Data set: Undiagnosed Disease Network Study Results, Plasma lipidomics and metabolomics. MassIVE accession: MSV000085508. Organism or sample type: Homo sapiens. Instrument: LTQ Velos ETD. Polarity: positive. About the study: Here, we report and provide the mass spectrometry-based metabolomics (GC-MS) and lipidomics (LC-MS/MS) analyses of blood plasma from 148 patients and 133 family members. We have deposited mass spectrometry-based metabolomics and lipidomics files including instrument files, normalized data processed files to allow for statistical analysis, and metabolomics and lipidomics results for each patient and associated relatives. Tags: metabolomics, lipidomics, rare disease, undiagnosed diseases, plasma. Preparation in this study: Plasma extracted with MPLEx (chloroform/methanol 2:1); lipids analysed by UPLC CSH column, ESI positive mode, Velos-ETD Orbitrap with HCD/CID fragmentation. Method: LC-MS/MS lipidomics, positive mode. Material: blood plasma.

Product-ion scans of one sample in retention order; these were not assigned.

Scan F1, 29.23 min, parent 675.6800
306.257 (100), 305.280 (92), 307.279 (27), 370.334 (4)

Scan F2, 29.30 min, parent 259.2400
203.198 (100), 147.109 (86), 175.174 (46), 189.173 (46), 133.074 (43), 161.130 (38), 149.119 (38), 163.138 (32), 177.152 (27), 95.083 (21), 231.219 (19), 217.138 (19), 109.098 (17), 135.115 (17), 119.047 (16), 121.098 (15), 123.133 (11), 81.051 (9), 165.160 (8), 105.141 (7), 162.143 (6), 176.164 (5), 137.134 (4), 241.090 (4), 179.220 (3)

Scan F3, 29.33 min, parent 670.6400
652.552 (100), 653.466 (52), 370.406 (44), 283.183 (32), 312.372 (29), 371.369 (28), 284.346 (26), 311.327 (25), 303.253 (21), 313.243 (16), 369.453 (16), 635.512 (14), 612.362 (13), 285.353 (13), 565.459 (11), 610.332 (11), 397.419 (10), 634.490 (10), 613.239 (10), 611.321 (9), 425.334 (8), 532.369 (7), 383.308 (7), 555.300 (6), 481.417 (6), 625.514 (6), 350.402 (5), 582.737 (5)

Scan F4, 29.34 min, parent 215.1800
159.147 (100), 187.183 (90), 133.119 (69), 145.183 (62), 173.156 (47), 119.098 (44), 121.095 (36), 105.061 (34), 135.180 (21), 147.169 (16), 131.160 (11), 197.118 (9), 198.081 (4)

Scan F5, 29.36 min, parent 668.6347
369.401 (100), 311.352 (83), 283.353 (80), 668.626 (59), 650.804 (28), 312.336 (11), 651.808 (7), 609.387 (6), 370.418 (3)

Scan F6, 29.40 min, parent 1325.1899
673.742 (100), 674.849 (60), 1144.158 (42), 1111.954 (28), 1308.718 (25), 1295.158 (24), 1151.269 (23), 890.620 (21), 407.443 (21), 1271.922 (18), 1306.311 (17), 1134.383 (17), 672.869 (16), 1313.218 (16), 1163.328 (15), 782.463 (14), 1269.305 (13), 1024.387 (13), 805.862 (13), 1307.736 (13), 1289.754 (12), 1155.152 (12), 1105.556 (12), 1271.180 (12), 1167.566 (12), 1193.475 (12), 1125.333 (12), 1081.212 (11)

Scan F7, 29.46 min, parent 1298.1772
1298.170 (100), 1280.339 (7), 1279.097 (3), 964.066 (3), 1281.100 (2), 673.731 (2), 1238.224 (2), 1254.076 (1), 1135.078 (1), 1266.880 (1), 1045.400 (1), 1237.275 (1), 1263.211 (1), 933.630 (1), 533.503 (1), 1212.622 (1), 1242.794 (1), 1041.910 (1), 691.422 (1), 341.195 (1), 990.246 (1), 911.667 (1), 1252.233 (1), 1122.215 (1), 1140.423 (1), 1213.407 (1), 1046.243 (1), 1165.151 (1)

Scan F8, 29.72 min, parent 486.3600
283.264 (100), 367.359 (78), 311.294 (77), 123.040 (61), 281.138 (61), 343.136 (57), 283.302 (56), 265.141 (55), 251.753 (51), 230.960 (51), 422.014 (50), 341.770 (49), 307.776 (48), 233.004 (48)

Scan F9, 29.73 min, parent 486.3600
399.192 (100), 469.290 (67), 468.381 (52), 426.349 (21), 401.148 (20), 467.547 (14), 451.362 (13), 428.414 (13), 450.121 (6), 440.359 (6), 356.154 (6), 425.447 (6), 370.205 (6), 409.310 (5), 283.207 (5), 187.077 (5), 396.325 (4), 311.307 (4), 441.414 (4), 442.269 (4), 312.864 (4), 338.954 (4), 429.244 (4), 444.293 (4), 324.296 (4), 367.260 (3), 227.165 (3), 381.264 (3)

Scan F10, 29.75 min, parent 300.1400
283.124 (100), 282.187 (73), 199.102 (61), 200.092 (38), 240.243 (37), 264.075 (14), 254.233 (10), 242.212 (10), 272.200 (9), 244.186 (9), 243.256 (8), 265.126 (8), 259.113 (8), 211.132 (7), 212.080 (7), 128.114 (5), 169.109 (4), 155.149 (4), 256.089 (4), 273.299 (4), 214.121 (4), 111.010 (4), 207.191 (4), 226.198 (4), 271.217 (4), 156.141 (3), 136.097 (3), 143.047 (3)

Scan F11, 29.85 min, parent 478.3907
461.278 (100), 478.395 (93), 460.383 (87), 418.294 (30), 421.215 (25), 443.222 (25), 459.428 (24), 419.171 (19), 393.186 (19), 420.233 (18), 337.308 (15), 434.212 (13), 442.187 (13), 391.177 (13), 469.492 (11), 435.155 (10), 432.393 (9), 436.191 (8), 415.294 (8), 390.270 (8), 348.233 (8), 335.199 (7), 379.268 (6), 365.213 (6), 349.236 (6), 394.150 (6), 377.193 (6), 425.022 (5)

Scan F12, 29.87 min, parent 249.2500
132.140 (100), 118.098 (29), 231.155 (10)

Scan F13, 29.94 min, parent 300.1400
283.162 (100), 282.141 (74), 200.105 (51), 199.071 (48), 240.191 (29), 254.001 (16), 258.157 (12), 264.267 (11), 273.282 (9), 244.234 (9), 265.088 (8), 225.220 (7), 205.077 (6), 212.140 (6), 226.235 (6), 242.140 (5), 211.153 (5), 215.056 (5), 259.112 (5), 256.187 (5), 237.261 (5), 243.257 (4), 182.121 (4), 137.104 (4), 272.308 (4), 268.272 (4), 255.117 (4), 111.117 (3)

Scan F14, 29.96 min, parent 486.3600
311.296 (100), 283.262 (86), 111.042 (55), 414.810 (47), 438.238 (47), 164.925 (45), 406.197 (44), 90.873 (42), 270.122 (42), 426.172 (41), 233.260 (40)

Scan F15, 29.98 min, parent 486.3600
399.306 (100), 468.244 (59), 469.269 (56), 426.285 (17), 428.292 (16), 401.283 (12), 450.233 (8), 427.321 (7), 398.206 (6), 441.360 (6), 367.423 (5), 442.309 (5), 451.400 (5), 423.169 (4), 341.238 (4), 424.285 (4), 477.299 (4), 444.434 (4), 255.294 (4), 386.245 (4), 356.292 (4), 354.218 (4), 396.019 (4), 430.227 (4), 425.361 (3), 297.370 (3), 343.326 (3), 440.307 (3)

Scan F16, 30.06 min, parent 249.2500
132.128 (100), 118.102 (28), 231.166 (11)

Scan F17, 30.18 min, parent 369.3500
243.231 (100), 287.196 (80), 161.173 (74), 257.249 (71), 259.266 (63), 203.222 (63), 233.260 (62), 147.096 (56), 135.118 (53), 351.154 (52), 189.158 (52), 215.185 (49), 175.163 (48), 273.257 (48), 229.222 (40), 149.132 (39), 219.226 (35), 327.200 (33), 205.228 (31), 309.183 (28), 217.192 (27), 247.273 (26), 313.301 (23), 163.197 (20), 245.269 (20), 285.299 (19), 201.180 (17), 123.149 (17)

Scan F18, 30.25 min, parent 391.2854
148.996 (100), 280.173 (86), 391.289 (65), 150.020 (45), 279.162 (39), 113.108 (30), 374.299 (25), 167.116 (20), 375.203 (18), 262.040 (17), 114.097 (16), 332.155 (12), 261.125 (12), 373.397 (10), 168.005 (9), 278.302 (6), 357.298 (5), 348.288 (4), 333.147 (4), 334.043 (4), 195.219 (3), 307.096 (3), 351.094 (3)

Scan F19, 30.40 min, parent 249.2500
132.150 (100), 118.158 (27), 231.177 (10)

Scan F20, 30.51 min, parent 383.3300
365.342 (100), 323.198 (32), 327.153 (27), 253.155 (18), 295.124 (15), 325.203 (12), 301.267 (11), 157.192 (10), 239.252 (10), 347.347 (9), 366.285 (9), 123.136 (9), 337.350 (9), 137.056 (8), 267.217 (8), 364.688 (8), 211.199 (8), 271.314 (8), 281.283 (8), 251.223 (7), 197.185 (6), 309.314 (6), 285.263 (6), 175.199 (6), 195.200 (6), 341.322 (6), 355.289 (6), 183.216 (5)

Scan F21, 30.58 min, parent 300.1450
283.150 (100), 282.281 (98), 200.137 (51), 199.076 (40), 240.204 (18), 254.168 (16), 258.186 (13), 257.278 (7), 265.159 (6), 281.298 (6), 244.130 (6), 211.180 (6), 256.209 (5), 272.271 (5), 224.760 (5), 241.165 (5), 255.225 (5), 243.182 (5), 259.062 (5), 273.166 (4), 210.172 (4), 264.266 (4), 242.227 (4), 212.115 (4), 169.212 (4), 197.134 (4), 143.045 (4), 129.162 (4)

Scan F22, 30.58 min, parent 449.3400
335.124 (100), 221.055 (74), 133.086 (50), 123.042 (35), 104.992 (29), 115.075 (21), 193.085 (20), 335.181 (20), 346.311 (20), 389.195 (19), 277.139 (18), 262.986 (16), 337.047 (16), 412.292 (14), 91.992 (14), 185.853 (13)

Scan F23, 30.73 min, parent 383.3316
365.355 (100), 323.163 (29), 327.071 (26), 253.170 (18), 295.193 (17), 247.203 (16), 325.234 (13), 239.248 (10), 123.047 (10), 157.125 (9), 347.330 (9), 301.270 (9), 251.161 (8), 364.705 (8), 337.320 (8), 281.131 (8), 183.048 (8), 366.269 (8), 271.235 (7), 137.137 (7), 341.211 (7), 237.261 (7), 225.113 (6), 311.306 (6), 193.191 (6), 197.240 (6), 267.268 (6), 269.229 (6)

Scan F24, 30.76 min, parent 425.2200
365.174 (100), 407.337 (50), 408.330 (21), 367.167 (15), 406.442 (13), 295.255 (12), 337.245 (10), 389.253 (7), 383.324 (7), 281.152 (7), 309.176 (7), 237.216 (6), 351.264 (6), 379.270 (6), 267.260 (6), 123.151 (5), 251.235 (5), 343.143 (5), 311.222 (5), 253.187 (4), 293.242 (4), 381.206 (4), 369.335 (4), 181.004 (4), 339.351 (4), 307.153 (4), 321.216 (4), 209.040 (4)

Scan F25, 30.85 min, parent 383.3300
365.324 (100), 327.094 (29), 323.181 (25), 295.168 (19), 253.124 (14), 247.249 (11), 163.114 (11), 337.359 (10), 325.221 (10), 157.182 (8), 239.191 (8), 309.283 (8), 209.086 (7), 137.170 (7), 225.242 (7), 366.215 (7), 301.215 (7), 271.293 (7), 347.281 (6), 123.024 (6), 267.164 (6), 251.199 (6), 281.173 (6), 211.190 (6), 183.148 (5), 283.078 (5), 355.379 (5), 311.323 (5)

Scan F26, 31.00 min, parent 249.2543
132.152 (100), 118.144 (31), 231.166 (10)

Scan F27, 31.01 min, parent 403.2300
283.264 (100), 284.268 (23), 384.230 (5)

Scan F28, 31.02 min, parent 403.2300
283.306 (100), 329.116 (27), 284.302 (26), 385.331 (13), 384.331 (4), 386.353 (3), 343.170 (3), 361.272 (3)

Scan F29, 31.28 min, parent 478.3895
478.386 (100), 461.303 (80), 460.451 (70), 418.064 (39), 459.661 (33), 419.141 (31), 420.215 (20), 443.385 (19), 421.207 (17), 391.325 (14), 442.333 (14), 393.164 (12), 433.374 (10), 415.379 (9), 414.489 (9), 436.288 (8), 404.331 (8), 401.267 (7), 379.297 (7), 416.313 (7), 365.338 (7), 432.363 (7), 390.360 (7), 469.727 (7), 293.107 (7), 394.082 (7), 157.124 (6), 375.325 (6)

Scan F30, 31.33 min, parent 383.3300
383.326 (100), 365.251 (28), 323.169 (8), 327.117 (7), 253.149 (5), 325.252 (4), 295.121 (4), 247.204 (4), 366.124 (3), 301.203 (3), 157.077 (3), 347.153 (2), 239.275 (2), 209.118 (2), 123.056 (2), 137.058 (2), 355.398 (2), 237.139 (2), 197.092 (2), 195.047 (2), 281.238 (2), 225.180 (2), 309.216 (1), 324.234 (1), 337.148 (1), 109.120 (1), 271.326 (1), 193.096 (1)

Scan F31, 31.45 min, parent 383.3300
383.329 (100), 365.264 (26), 323.117 (8), 327.070 (7), 253.127 (5), 295.151 (4), 247.178 (3), 137.062 (3), 337.299 (3), 157.116 (3), 325.135 (2), 301.263 (2), 163.126 (2), 239.264 (2), 366.087 (2), 271.182 (2), 123.003 (2), 251.134 (2), 213.137 (2), 309.171 (2), 347.242 (2), 211.168 (2), 283.210 (2), 243.130 (2), 281.187 (2), 269.074 (1), 257.190 (1), 324.359 (1)

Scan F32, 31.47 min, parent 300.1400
283.130 (100), 282.200 (73), 199.099 (47), 200.137 (29), 240.132 (28), 258.184 (18), 254.299 (16), 258.989 (8), 244.209 (8), 169.162 (7), 265.241 (7), 243.152 (7), 272.223 (7), 239.261 (6), 255.198 (6), 168.143 (6), 226.015 (6), 273.146 (6), 238.199 (5), 225.014 (5), 257.259 (5), 241.141 (4), 242.166 (4), 125.130 (4), 184.182 (4), 215.099 (3), 256.136 (3), 271.104 (3)

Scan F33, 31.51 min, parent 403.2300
283.264 (100), 284.268 (23), 384.230 (5)

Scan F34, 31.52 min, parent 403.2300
283.307 (100), 329.189 (25), 284.302 (22), 385.314 (10), 384.355 (5), 343.248 (4), 361.277 (3), 386.278 (3)

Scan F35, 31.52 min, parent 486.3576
283.264 (100), 265.142 (99), 237.114 (94), 102.128 (82), 181.085 (82), 100.113 (82), 304.990 (82), 188.933 (81), 104.992 (81), 255.014 (80), 295.259 (79), 398.240 (79), 481.460 (78), 223.921 (78), 174.972 (77), 207.781 (70), 302.226 (67)

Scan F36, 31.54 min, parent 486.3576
399.255 (100), 469.263 (58), 468.305 (54), 426.096 (18), 451.198 (15), 401.175 (15), 467.414 (10), 450.359 (10), 428.197 (9), 398.370 (7), 441.299 (6), 442.178 (5), 372.352 (4), 423.315 (4), 369.161 (4), 440.218 (4), 255.152 (4), 355.071 (4), 424.518 (4), 211.077 (3), 325.359 (3), 343.063 (3), 426.930 (3), 329.310 (3), 409.359 (3), 413.034 (3), 445.191 (3)

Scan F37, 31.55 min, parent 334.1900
215.129 (100), 104.992 (73), 334.189 (63), 241.272 (9), 316.192 (8), 215.166 (8), 99.044 (7), 120.089 (6), 264.185 (5), 119.087 (5), 297.172 (5), 164.107 (4), 225.844 (4), 273.962 (4), 275.064 (4), 249.015 (4), 274.124 (4), 234.784 (4), 180.034 (3)

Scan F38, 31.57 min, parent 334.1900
316.346 (100), 215.115 (80), 317.258 (69), 276.129 (40), 274.081 (24), 104.991 (20), 299.188 (18), 113.109 (17), 306.178 (16), 157.200 (15), 249.173 (15), 290.217 (14), 171.067 (14), 292.209 (14), 203.248 (13), 123.015 (13), 101.108 (12), 126.993 (11), 315.332 (10), 298.197 (9), 149.142 (9), 185.075 (9), 187.064 (9), 271.250 (7), 273.026 (7), 278.123 (7), 151.163 (7), 153.152 (7)

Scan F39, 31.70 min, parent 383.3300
365.303 (100), 323.141 (29), 327.112 (26), 295.183 (19), 253.140 (17), 347.241 (11), 123.151 (11), 366.281 (11), 157.108 (11), 325.187 (10), 301.214 (9), 355.382 (7), 251.143 (7), 239.289 (7), 225.202 (7), 309.191 (7), 337.269 (6), 137.100 (6), 267.190 (6), 341.253 (6), 271.295 (6), 281.223 (5), 364.390 (5), 197.105 (5), 165.176 (5), 211.013 (5), 209.029 (5), 324.178 (5)

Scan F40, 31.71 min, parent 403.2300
283.264 (100), 284.267 (21), 384.229 (5)

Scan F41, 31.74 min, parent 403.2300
283.291 (100), 284.264 (25), 329.174 (23), 385.312 (13), 384.388 (6), 343.110 (4), 386.221 (3)

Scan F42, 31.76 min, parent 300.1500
283.140 (100), 282.218 (96), 199.130 (50), 200.088 (29), 240.180 (28), 254.201 (16), 256.124 (12), 225.220 (11), 242.189 (9), 264.233 (9), 241.273 (8), 226.244 (7), 243.283 (7), 265.281 (7), 259.059 (6), 258.200 (6), 188.030 (6), 237.193 (5), 244.052 (5), 118.003 (4), 211.189 (4), 268.280 (4), 255.217 (3), 257.250 (3), 102.142 (3), 101.050 (3), 153.131 (3), 183.177 (3)

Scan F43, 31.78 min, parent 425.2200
365.184 (100), 407.287 (45), 408.410 (24), 367.224 (15), 295.121 (14), 406.453 (10), 389.304 (8), 351.208 (6), 343.128 (6), 337.272 (6), 293.201 (6), 311.210 (5), 267.211 (5), 253.107 (5), 123.076 (5), 383.247 (5), 281.244 (5), 251.182 (5), 237.238 (5), 323.101 (5), 369.209 (4), 181.145 (4), 209.136 (4), 309.050 (4), 363.284 (4), 223.064 (4), 381.334 (4), 366.234 (4)

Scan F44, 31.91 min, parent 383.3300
383.327 (100), 365.221 (31), 323.194 (8), 327.078 (7), 253.170 (5), 295.155 (4), 239.179 (4), 247.210 (4), 337.132 (3), 163.158 (3), 157.068 (3), 325.237 (3), 366.222 (3), 301.228 (2), 309.151 (2), 347.154 (2), 137.111 (2), 123.094 (2), 355.322 (2), 324.350 (2), 251.099 (2), 193.150 (2), 197.150 (2), 281.208 (2), 109.102 (2), 271.224 (2), 341.292 (2), 81.058 (2)

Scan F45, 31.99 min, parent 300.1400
283.160 (100), 282.236 (69), 199.114 (50), 200.078 (30), 240.086 (29), 241.080 (11), 256.214 (11), 264.119 (9), 254.259 (8), 244.202 (8), 259.090 (8), 258.236 (7), 242.136 (7), 237.130 (7), 272.149 (6), 226.212 (5), 265.193 (5), 243.271 (5), 212.145 (5), 198.134 (5), 211.168 (4), 257.221 (4), 218.092 (4), 169.171 (4), 172.132 (4), 154.129 (3)

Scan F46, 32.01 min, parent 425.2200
365.219 (100), 407.354 (55), 408.358 (21), 406.477 (18), 295.238 (17), 367.162 (13), 281.157 (11), 337.265 (10), 389.317 (8), 351.174 (7), 123.103 (7), 379.337 (7), 323.113 (7), 369.325 (6), 237.164 (6), 181.135 (6), 267.112 (6), 343.187 (6), 311.141 (6), 383.220 (5), 293.231 (5), 239.234 (5), 309.188 (5), 251.208 (4), 321.311 (4), 223.143 (4), 381.326 (4), 253.172 (4)

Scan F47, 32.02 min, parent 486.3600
283.265 (100), 265.140 (84), 311.295 (79), 119.085 (71), 343.135 (63), 106.050 (62), 123.115 (58), 423.799 (58), 110.924 (57), 337.167 (57), 134.120 (56), 441.127 (53), 304.995 (52), 381.249 (52), 300.721 (51), 150.124 (49), 439.660 (49), 208.953 (47)

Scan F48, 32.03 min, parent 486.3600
399.223 (100), 469.316 (57), 468.301 (45), 401.155 (21), 426.310 (19), 451.295 (11), 428.258 (9), 477.703 (9), 450.127 (8), 467.530 (7), 398.191 (7), 442.151 (6), 423.171 (6), 351.137 (6), 255.265 (5), 440.363 (5), 412.239 (4), 427.413 (4), 429.133 (4), 441.286 (4), 445.232 (4), 444.294 (4), 396.144 (4), 457.808 (4), 354.220 (4), 409.418 (4), 370.203 (3), 359.225 (3)

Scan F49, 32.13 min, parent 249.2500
132.138 (100), 118.155 (30), 231.167 (11)

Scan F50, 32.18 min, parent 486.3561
283.263 (100), 255.233 (57), 217.107 (55), 95.919 (54), 237.133 (54), 311.292 (54), 368.123 (49), 237.179 (48), 346.083 (47), 124.840 (46), 358.223 (45), 164.101 (43), 292.733 (42)

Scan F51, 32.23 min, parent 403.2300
283.264 (100), 284.267 (20), 384.229 (6)
